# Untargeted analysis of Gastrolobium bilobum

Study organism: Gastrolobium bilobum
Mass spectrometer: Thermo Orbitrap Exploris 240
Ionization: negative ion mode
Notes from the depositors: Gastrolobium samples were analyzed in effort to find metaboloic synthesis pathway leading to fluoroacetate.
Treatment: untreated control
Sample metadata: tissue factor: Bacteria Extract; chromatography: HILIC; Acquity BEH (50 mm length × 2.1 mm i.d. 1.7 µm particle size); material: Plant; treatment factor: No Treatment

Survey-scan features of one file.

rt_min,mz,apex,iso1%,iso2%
0.60,174.887,4.1e4,-,-
0.60,315.893,2.9e4,-,-
0.60,206.922,2.8e4,-,-
0.60,202.085,2.4e4,-,-
0.60,255.881,1.9e4,-,-
0.60,307.082,1.3e4,-,-
0.60,157.901,7.5e4,-,-
0.60,468.167,2.4e4,-,-
0.60,159.887,2.3e4,-,-
0.60,197.909,1.8e4,-,-
0.60,158.892,1.6e4,-,-
0.61,373.111,2.7e4,-,-
0.61,162.839,2.4e4,-,-
0.61,202.929,2.4e4,-,-
0.61,112.015,2.4e4,-,-
0.61,218.963,1.7e4,-,-
0.62,100.929,3.0e4,-,-
0.62,304.086,1.8e4,-,-
0.62,218.042,3.6e4,-,-
0.62,192.911,2.6e4,-,-
0.62,173.046,2.0e4,-,-
0.62,209.919,1.7e4,-,-
0.62,196.947,1.5e4,-,-
0.63,449.150,8.1e4,24,-
0.63,155.046,7.8e4,-,-
0.63,131.035,3.3e4,-,-
0.63,192.841,3.0e4,-,-
0.63,187.061,5.1e4,-,-
0.63,144.916,3.4e4,-,-
0.63,297.823,3.4e4,66,-
0.63,218.876,2.9e4,-,-
0.63,254.972,2.8e4,-,-
0.63,209.085,2.7e4,-,-
0.63,194.924,2.3e4,-,-
0.63,186.934,2.2e4,-,-
0.63,310.842,2.0e4,-,-
0.64,310.116,6.5e4,-,-
0.64,91.024,3.9e4,-,-
0.64,217.854,1.7e4,-,-
0.64,230.960,2.5e4,-,-
0.64,187.098,2.0e4,-,-
0.64,135.971,1.8e4,-,-
0.64,157.012,2.4e4,-,-
0.64,160.842,1.8e4,-,-
0.64,84.939,1.7e4,-,-
0.65,108.936,2.4e4,-,-
0.65,316.739,2.3e4,-,-
0.65,63.993,1.7e4,-,-
0.65,72.993,1.4e4,-,-
0.65,316.921,2.3e4,-,-
0.65,273.883,2.3e4,-,-
0.65,353.164,1.5e4,-,-
0.66,335.891,2.9e4,-,-
0.66,289.902,2.4e4,-,-
0.66,218.964,2.4e4,-,-
0.66,226.909,2.3e4,-,-
0.66,91.025,2.2e4,-,-
0.66,265.972,2.2e4,-,-
0.66,115.004,1.6e4,-,-
0.66,239.903,1.6e4,-,-
0.66,260.916,1.4e4,-,-
0.66,316.948,3.0e4,-,-
0.66,220.899,2.4e4,-,-
0.66,236.830,2.3e4,-,-
0.66,222.048,2.1e4,-,-
0.66,286.884,2.0e4,-,-
0.67,284.841,3.1e4,-,-
0.67,314.879,2.8e4,-,-
0.67,150.890,2.0e4,-,-
0.67,334.892,3.5e4,-,-
0.67,199.805,2.3e4,-,-
0.67,162.839,2.0e4,-,-
0.67,144.992,1.9e4,-,-
0.67,192.911,1.7e4,-,-
0.68,291.200,3.3e4,-,-
0.68,238.932,3.1e4,-,-
0.68,227.907,1.5e4,-,-
0.68,154.869,1.5e4,-,-
0.68,203.937,3.1e4,-,-
0.68,250.048,2.1e4,-,-
0.68,145.051,3.9e4,-,-
0.68,112.999,2.1e4,-,-
0.69,305.216,2.2e4,-,-
0.70,227.055,4.6e4,-,-
0.70,329.810,2.2e4,-,-
0.70,161.885,1.7e4,-,-
0.70,130.992,1.6e4,-,-
0.70,468.167,2.6e4,-,-
0.70,273.883,2.4e4,-,-
0.70,281.925,2.2e4,-,-
0.70,325.862,2.1e4,-,-
0.70,83.931,1.8e4,-,-
0.71,310.842,1.9e4,-,-
0.71,137.036,1.8e4,-,-
0.71,209.919,2.9e4,-,-
0.71,174.926,2.3e4,-,-
0.71,193.072,1.7e4,-,-
0.72,157.931,2.5e4,-,-
0.72,332.007,1.9e4,-,-
0.72,227.906,1.7e4,-,-
0.72,130.958,1.5e4,-,-
0.72,192.840,2.0e4,-,-
0.72,180.900,1.8e4,-,-
0.72,373.111,3.4e4,-,-
0.72,187.098,2.5e4,-,-
0.72,157.872,2.5e4,-,-
0.73,204.932,2.5e4,-,-
0.73,206.922,2.1e4,-,-
0.73,236.831,1.8e4,-,-
0.73,177.913,1.7e4,-,-
0.73,207.051,2.4e4,-,-
0.74,297.823,2.5e4,-,-
0.74,249.942,2.1e4,-,-
0.74,162.839,2.0e4,-,-
0.74,83.931,2.0e4,-,-
0.74,224.909,1.9e4,-,-
0.74,246.928,2.1e4,-,-
0.74,258.916,2.1e4,-,-
0.74,317.830,2.0e4,-,-
0.74,112.999,1.6e4,-,-
0.75,202.906,2.2e4,-,-
0.75,238.893,2.7e4,-,-
0.75,286.912,2.7e4,-,-
0.75,316.739,2.1e4,-,-
0.76,449.150,3.2e4,-,-
0.76,259.816,2.9e4,-,-
0.76,144.992,2.7e4,-,-
0.76,234.034,2.3e4,-,-
0.76,396.146,2.0e4,-,-
0.76,314.879,3.1e4,-,-
0.76,63.993,2.4e4,-,-
0.77,197.890,2.0e4,-,-
0.77,199.851,2.9e4,-,-
0.77,298.156,2.8e4,-,-
0.77,159.887,2.5e4,-,-
0.77,221.875,2.2e4,-,-
0.77,299.820,2.2e4,-,-
0.77,147.963,2.1e4,-,-
0.77,115.004,2.1e4,-,-
0.78,218.876,2.6e4,-,-
0.78,300.920,2.2e4,-,-
0.78,316.921,2.2e4,-,-
0.78,120.032,4.2e4,-,-
0.78,129.019,2.5e4,-,-
0.78,304.086,2.4e4,-,-
0.78,130.958,1.7e4,-,-
0.79,93.021,3.2e4,-,-
0.79,101.941,3.0e4,-,-
0.79,332.883,2.6e4,-,-
0.79,198.997,1.7e4,-,-
0.79,114.020,3.2e4,-,-
0.79,440.136,2.9e4,-,-
0.79,97.965,2.4e4,-,-
0.79,217.119,2.4e4,-,-
0.79,173.046,2.1e4,-,-
0.79,179.903,2.1e4,-,-
0.80,349.911,2.1e4,-,-
0.80,218.986,1.6e4,-,-
0.80,227.057,5.5e4,-,-
0.80,396.146,2.4e4,-,-
0.80,191.858,2.1e4,-,-
0.81,236.830,2.0e4,-,-
0.81,192.911,1.8e4,-,-
0.81,281.089,6.0e4,-,-
0.82,185.947,2.5e4,-,-
0.82,160.842,2.1e4,-,-
0.82,174.002,2.1e4,-,-
0.82,213.784,4.6e4,-,-
0.82,180.842,4.5e4,-,-
0.82,213.937,2.3e4,-,-
0.82,219.950,1.7e4,-,-
0.82,282.941,1.7e4,-,-
0.82,178.844,4.5e4,-,-
0.82,80.917,2.6e4,-,-
0.82,332.895,2.3e4,-,-
0.82,163.986,2.1e4,-,-
0.82,201.886,1.5e4,-,-
0.83,265.972,2.7e4,-,-
0.83,202.929,2.4e4,-,-
0.83,135.971,2.1e4,-,-
0.83,254.015,1.0e5,-,-
0.83,226.996,6.9e4,-,-
0.83,178.815,5.6e4,-,-
0.83,305.013,3.5e4,-,-
0.83,93.021,3.1e4,-,-
0.83,211.786,2.8e4,-,-
0.83,100.926,2.3e4,-,-
0.83,273.883,2.3e4,-,-
0.83,202.073,2.2e4,-,-
0.83,218.963,2.0e4,-,-
0.84,176.817,4.2e4,-,-
0.84,294.084,3.9e4,-,-
0.84,233.973,3.3e4,-,-
0.84,90.992,2.7e4,-,-
0.84,236.831,2.4e4,-,-
0.84,196.947,2.2e4,-,-
0.84,220.899,2.0e4,-,-
0.84,83.931,1.9e4,-,-
0.84,215.782,3.0e4,-,-
0.84,311.075,2.9e4,-,-
0.84,78.919,2.5e4,-,-
0.84,130.992,2.1e4,-,-
0.85,91.024,3.8e4,-,-
0.85,367.906,3.0e4,-,-
0.85,165.894,2.5e4,-,-
0.85,317.831,2.5e4,-,-
0.85,197.043,2.4e4,-,-
0.85,316.921,2.4e4,-,-
0.85,115.004,1.5e4,-,-
0.85,209.085,2.8e4,-,-
0.85,189.858,2.4e4,-,-
0.85,234.034,2.1e4,-,-
0.86,134.047,4.8e4,-,-
0.86,91.012,3.6e4,-,-
0.86,332.922,2.5e4,-,-
0.86,63.993,2.4e4,-,-
0.86,129.019,1.6e4,-,-
0.86,213.911,1.5e4,-,-
0.86,294.831,2.4e4,-,-
0.86,305.216,2.3e4,-,-
0.86,207.051,2.2e4,-,-
0.86,316.948,2.0e4,-,-
0.86,202.882,2.4e4,-,-
0.86,174.887,2.3e4,-,-
0.86,186.934,2.0e4,-,-
0.86,161.885,1.7e4,-,-
0.87,120.032,3.8e4,-,-
0.87,202.085,2.3e4,-,-
0.87,246.927,2.5e4,-,-
0.87,184.916,2.5e4,-,-
0.87,197.890,2.4e4,-,-
0.87,118.931,2.3e4,-,-
0.87,144.992,2.3e4,-,-
0.87,281.925,2.3e4,-,-
0.87,255.927,2.1e4,-,-
0.87,170.944,1.9e4,-,-
0.87,286.884,1.8e4,-,-
0.87,381.195,1.4e4,-,-
0.88,140.986,3.0e4,-,-
0.88,249.942,2.3e4,-,-
0.88,333.899,2.1e4,-,-
0.88,108.936,2.0e4,-,-
0.88,300.920,1.8e4,-,-
0.88,103.004,1.7e4,-,-
0.89,273.883,2.9e4,-,-
0.89,236.830,2.9e4,-,-
0.89,297.823,2.5e4,-,-
0.89,192.911,2.5e4,-,-
0.89,180.900,2.0e4,-,-
0.89,202.906,2.2e4,-,-
0.90,245.875,6.8e4,-,-
0.90,289.902,2.7e4,-,-
0.90,468.167,2.5e4,-,-
0.90,146.983,2.3e4,-,-
0.90,238.893,2.8e4,-,-
0.90,150.890,2.1e4,-,-
0.90,306.928,1.9e4,-,-
0.90,203.937,3.0e4,-,-
0.90,291.857,2.4e4,-,-
0.91,225.978,1.8e4,-,-
0.91,162.978,1.6e4,-,-
0.91,179.983,6.2e4,-,-
0.91,229.952,5.0e4,-,-
0.91,205.986,4.8e4,-,-
0.91,308.959,4.3e4,-,-
0.91,222.976,3.1e4,-,-
0.91,185.947,2.7e4,-,-
0.92,222.950,7.1e4,-,-
0.92,184.984,2.9e4,-,-
0.92,314.879,2.6e4,-,-
0.92,189.976,2.6e4,-,-
0.92,162.839,2.6e4,-,-
0.92,255.881,2.1e4,-,-
0.92,207.002,1.3e5,-,-
0.92,144.960,3.9e4,-,-
0.92,123.028,2.9e4,-,-
0.92,258.000,2.9e4,-,-
0.92,304.086,2.8e4,-,-
0.92,172.947,2.2e4,-,-
0.93,174.002,8.1e4,-,-
0.93,219.956,3.4e4,-,-
0.93,192.841,2.9e4,-,-
0.93,379.157,2.5e4,-,-
0.93,156.018,2.4e4,-,-
0.93,116.921,3.0e4,-,-
0.93,157.872,3.0e4,-,-
0.93,189.858,2.8e4,-,-
0.93,189.950,2.5e4,-,-
0.93,262.908,2.0e4,-,-
0.93,250.953,2.0e4,-,-
0.93,238.932,2.0e4,-,-
0.93,317.831,1.8e4,-,-
0.93,144.992,1.5e4,-,-
0.94,243.968,1.2e5,-,-
0.94,157.012,6.6e4,-,-
0.94,201.957,2.5e4,-,-
0.94,224.999,1.7e4,-,-
0.94,135.921,4.2e4,-,-
0.94,220.899,3.0e4,-,-
0.94,440.136,2.8e4,-,-
0.95,198.851,3.5e4,-,-
0.95,174.926,2.8e4,-,-
0.95,196.947,2.6e4,-,-
0.95,289.891,2.4e4,-,-
0.95,194.924,1.7e4,-,-
0.95,202.882,3.1e4,-,-
0.95,298.157,2.4e4,-,-
0.95,209.919,2.3e4,-,-
0.95,356.173,2.2e4,-,-
0.95,206.922,2.1e4,-,-
0.95,160.842,2.4e4,-,-
0.96,101.941,1.9e4,-,-
0.96,176.058,5.7e4,-,-
0.96,120.032,5.6e4,-,-
0.96,211.977,3.2e4,-,-
0.96,335.891,2.5e4,-,-
0.96,199.805,2.0e4,-,-
0.96,173.046,1.6e4,-,-
0.97,112.052,4.0e4,-,-
0.97,175.047,3.0e4,-,-
0.97,187.098,2.4e4,-,-
0.97,184.916,2.2e4,-,-
0.97,158.057,3.8e4,-,-
0.97,184.032,1.6e4,-,-
0.97,256.937,1.4e4,-,-
0.98,284.932,2.4e4,-,-
0.98,135.971,2.2e4,-,-
0.98,258.916,1.9e4,-,-
0.98,314.878,1.9e4,-,-
0.98,222.962,1.8e4,-,-
0.98,356.160,7.8e4,-,-
0.98,328.810,7.7e4,-,-
0.98,286.912,2.7e4,-,-
0.98,159.887,2.6e4,-,-
0.98,91.025,2.3e4,-,-
0.98,468.167,1.9e4,-,-
0.98,115.004,1.9e4,-,-
0.99,190.843,5.4e4,-,-
0.99,233.936,4.6e4,-,-
0.99,185.007,4.4e4,-,-
0.99,202.929,2.5e4,-,-
0.99,130.958,2.3e4,-,-
0.99,257.947,3.2e4,-,-
0.99,305.216,2.0e4,-,-
0.99,197.890,1.9e4,-,-
0.99,293.176,6.8e4,-,-
0.99,217.945,4.4e4,-,-
0.99,449.150,3.3e4,-,-
0.99,223.979,3.1e4,-,-
0.99,213.937,3.0e4,-,-
0.99,90.028,2.6e4,-,-
0.99,83.931,2.5e4,-,-
0.99,114.990,1.9e4,-,-
0.99,234.034,1.6e4,-,-
1.00,152.035,8.8e4,-,-
1.00,139.051,7.3e4,-,-
1.00,238.977,5.0e4,-,-
1.00,206.989,2.6e4,-,-
1.00,262.908,2.4e4,-,-
1.00,259.816,2.4e4,-,-
1.00,229.000,1.7e4,-,-
1.00,265.148,3.3e4,-,-
1.00,174.978,2.9e4,-,-
1.00,280.898,2.5e4,-,-
1.00,202.882,2.1e4,-,-
1.01,381.174,3.5e4,-,-
1.01,203.937,3.2e4,-,-
1.01,251.961,3.1e4,-,-
1.01,329.810,2.7e4,-,-
1.01,192.911,2.6e4,-,-
1.01,66.010,2.3e4,-,-
1.01,299.820,2.0e4,-,-
1.02,335.891,2.6e4,-,-
1.02,213.015,2.5e4,-,-
1.02,379.156,2.8e4,-,-
1.02,218.964,2.6e4,-,-
1.03,297.153,1.2e5,-,-
1.03,289.890,3.3e4,-,-
1.03,387.918,3.0e4,-,-
1.03,157.931,2.7e4,-,-
1.03,216.088,2.2e4,-,-
1.03,130.958,2.1e4,-,-
1.03,238.932,2.0e4,-,-
1.03,393.172,1.6e4,-,-
1.04,339.200,6.9e4,-,-
1.04,316.739,2.8e4,-,-
1.04,195.982,2.1e4,-,-
1.04,396.146,3.1e4,-,-
1.04,118.931,2.1e4,-,-
1.04,334.892,1.8e4,-,-
1.04,108.936,1.9e4,-,-
1.05,326.188,4.1e4,-,-
1.05,206.922,2.6e4,-,-
1.05,217.119,1.9e4,-,-
1.05,227.058,6.5e4,-,-
1.05,305.216,3.5e4,-,-
1.05,367.906,2.6e4,-,-
1.05,317.830,2.4e4,-,-
1.05,274.880,2.3e4,-,-
1.05,298.156,2.2e4,-,-
